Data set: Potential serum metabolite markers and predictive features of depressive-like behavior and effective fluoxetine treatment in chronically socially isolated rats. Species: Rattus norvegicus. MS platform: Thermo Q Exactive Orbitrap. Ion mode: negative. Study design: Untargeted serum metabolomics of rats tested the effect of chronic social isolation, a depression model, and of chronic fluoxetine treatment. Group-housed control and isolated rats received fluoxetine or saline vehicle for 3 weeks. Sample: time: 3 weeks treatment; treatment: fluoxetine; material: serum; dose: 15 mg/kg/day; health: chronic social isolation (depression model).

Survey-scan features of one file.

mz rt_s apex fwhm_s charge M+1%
132.0466 283 4.4e5 20 - -
388.0345 283 3.5e5 20 1 17
229.9766 283 3.1e5 20 1 7
79.9571 283 3.0e5 23 - -
134.8960 283 2.9e5 49 - -
496.2736 283 2.6e5 36 1 31
638.0218 283 1.6e5 17 1 26
345.0551 283 1.1e5 17 - -
162.8401 283 8.4e4 20 - -
74.6773 283 4.6e4 13 - -
885.0843 283 3.8e4 17 - -
279.9895 283 3.5e4 30 - -
491.0798 283 3.2e4 26 - -
210.9945 283 3.0e4 20 - -
135.8959 283 2.9e4 46 - -
150.0205 283 2.7e4 20 - -
618.2228 283 2.2e4 30 - -
232.0510 283 1.9e4 40 - -
77.0389 283 1.8e4 17 - -
132.9014 283 1.5e4 46 - -
563.0547 286 3.3e5 17 - -
709.2839 286 1.0e5 30 1 42
80.9657 286 6.8e4 20 - -
79.9551 286 6.1e4 33 - -
445.0019 286 5.5e4 13 - -
677.0306 286 5.0e4 23 - -
212.0359 286 4.8e4 23 - -
211.9834 286 4.6e4 17 - -
108.0467 286 4.1e4 20 - -
152.0363 286 3.7e4 23 - -
660.0045 286 2.8e4 23 - -
179.8837 286 2.6e4 26 - -
289.0375 286 2.4e4 40 - -
242.0130 286 2.3e4 20 - -
274.9502 286 1.7e4 99 - -
498.1004 286 1.4e4 23 - -
81.9526 286 1.4e4 20 - -
446.9937 290 2.8e5 33 1 17
137.0368 290 1.7e5 17 - -
512.0859 290 2.5e4 17 - -
